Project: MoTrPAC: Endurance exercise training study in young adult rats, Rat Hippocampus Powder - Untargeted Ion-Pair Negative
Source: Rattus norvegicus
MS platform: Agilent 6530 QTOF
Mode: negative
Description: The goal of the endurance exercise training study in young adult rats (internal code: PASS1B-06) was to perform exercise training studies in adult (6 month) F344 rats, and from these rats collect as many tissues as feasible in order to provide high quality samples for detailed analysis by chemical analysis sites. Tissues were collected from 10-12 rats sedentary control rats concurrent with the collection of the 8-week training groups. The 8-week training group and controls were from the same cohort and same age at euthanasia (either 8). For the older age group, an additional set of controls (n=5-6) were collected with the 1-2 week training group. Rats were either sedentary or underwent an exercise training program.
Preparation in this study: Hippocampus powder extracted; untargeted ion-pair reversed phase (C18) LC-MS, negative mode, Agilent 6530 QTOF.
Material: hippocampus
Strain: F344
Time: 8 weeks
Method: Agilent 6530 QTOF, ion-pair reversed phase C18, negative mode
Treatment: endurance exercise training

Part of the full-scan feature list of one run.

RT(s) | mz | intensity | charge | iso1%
474 | 647.065 | 1.8e5 | 1 | 21
474 | 669.047 | 2.5e4 | 1 | 23
474 | 971.100 | 2.4e4 | 1 | 31
474 | 993.082 | 1.9e4 | 1 | 37
474 | 839.044 | 9.5e3 | 1 | 24
474 | 345.011 | 6.1e3 | 1 | 12
475 | 1015.063 | 1.2e4 | 1 | 34
475 | 420.998 | 5.0e3 | 1 | 18
475 | 754.025 | 4.6e3 | 1 | 26
476 | 408.007 | 6.5e3 | 1 | 22
479 | 671.029 | 2.7e4 | - | -
479 | 686.039 | 2.5e4 | 1 | 23
480 | 979.948 | 1.8e4 | 1 | 25
481 | 695.038 | 4.7e4 | 1 | 29
481 | 1058.070 | 2.2e4 | 1 | 40
481 | 347.016 | 2.0e4 | 1 | 18
481 | 1080.051 | 1.7e4 | 1 | 37
482 | 710.048 | 1.5e5 | 1 | 26
482 | 725.058 | 1.2e5 | 1 | 26
482 | 1073.080 | 5.0e4 | 1 | 41
482 | 1095.060 | 3.1e4 | 1 | 41
482 | 362.026 | 2.4e4 | 1 | 14
482 | 1117.041 | 1.6e4 | 1 | 55
482 | 732.029 | 1.5e4 | 1 | 33
482 | 696.079 | 8.4e3 | 1 | 25
482 | 1102.031 | 6.9e3 | 1 | 55
482 | 817.000 | 4.8e3 | - | -
483 | 1088.090 | 3.9e4 | 1 | 42
483 | 747.039 | 2.8e4 | 1 | 25
483 | 1110.071 | 2.2e4 | 1 | 45
484 | 1132.051 | 1.4e4 | 1 | 47
484 | 832.010 | 8.3e3 | - | -
484 | 446.997 | 5.5e3 | - | -
488 | 146.966 | 8.4e3 | - | -
509 | 800.078 | 8.2e3 | - | -
509 | 1169.122 | 5.3e3 | - | -
510 | 1062.666 | 8.3e3 | - | -
510 | 791.088 | 6.0e3 | 1 | 32
511 | 348.061 | 5.0e3 | - | -
512 | 693.120 | 1.9e6 | 1 | 26
512 | 1040.184 | 8.1e5 | 1 | 41
512 | 346.056 | 1.8e5 | - | -
512 | 445.982 | 2.5e4 | 1 | 26
512 | 59.959 | 1.1e4 | - | -
512 | 708.138 | 8.9e3 | - | -
512 | 1055.201 | 5.9e3 | - | -
514 | 565.167 | 2.1e4 | 1 | 25
515 | 1062.164 | 1.5e5 | 1 | 39
515 | 715.101 | 8.8e4 | 1 | 26
515 | 347.059 | 2.4e4 | - | -
515 | 409.052 | 7.3e3 | 1 | 14
516 | 1084.145 | 3.9e4 | 1 | 44
516 | 428.059 | 2.1e4 | 1 | 16
516 | 431.034 | 1.7e4 | 1 | 14
516 | 1078.135 | 1.0e4 | 1 | 44
516 | 737.083 | 8.1e3 | 1 | 33
516 | 444.029 | 6.2e3 | 1 | 16
516 | 1073.155 | 5.5e3 | 2 | 95
516 | 1100.117 | 5.0e3 | - | -
517 | 510.062 | 5.8e3 | - | -
517 | 450.041 | 5.0e3 | 1 | 20
518 | 800.078 | 1.0e4 | 1 | 34
518 | 1169.123 | 5.7e3 | 1 | 54
522 | 146.966 | 8.8e3 | - | -
526 | 506.156 | 6.1e3 | 1 | 29
540 | 655.109 | 1.6e4 | 1 | 30
540 | 506.157 | 9.9e3 | 1 | 35
540 | 980.188 | 8.3e3 | 1 | 40
540 | 940.198 | 7.1e3 | 1 | 43
540 | 306.077 | 5.8e3 | 1 | 16
540 | 962.181 | 4.8e3 | 1 | 33
541 | 633.127 | 7.7e4 | 1 | 27
541 | 958.207 | 1.4e4 | 1 | 52
541 | 649.095 | 5.4e3 | 1 | 40
542 | 711.070 | 6.4e3 | 1 | 47
543 | 611.146 | 1.0e6 | 1 | 30
546 | 635.127 | 1.1e4 | - | -
547 | 554.123 | 6.4e3 | 1 | 23
549 | 485.102 | 7.5e3 | 1 | 33
551 | 146.966 | 8.6e3 | - | -
554 | 536.069 | 1.1e4 | 1 | 19
554 | 822.181 | 6.7e3 | 1 | 41
557 | 846.159 | 9.1e3 | 1 | 31
558 | 613.141 | 1.4e5 | 1 | 26
558 | 698.118 | 1.3e4 | 1 | 25
558 | 635.122 | 7.1e3 | 1 | 35
558 | 837.088 | 5.8e3 | 1 | 24
558 | 815.106 | 4.7e3 | 1 | 22
559 | 604.070 | 9.9e4 | 1 | 19
559 | 626.052 | 8.9e3 | 1 | 24
559 | 599.194 | 6.4e3 | - | -
559 | 689.048 | 5.0e3 | 1 | 17
560 | 587.030 | 1.9e4 | 1 | 18
560 | 1192.106 | 1.3e4 | 1 | 32
560 | 1179.194 | 5.0e3 | 1 | 58
561 | 1131.102 | 3.4e4 | 1 | 35
561 | 1170.124 | 2.3e4 | 1 | 39
561 | 1153.084 | 1.2e4 | 1 | 44
561 | 1175.066 | 4.7e3 | 1 | 38
562 | 565.048 | 2.2e5 | 1 | 18
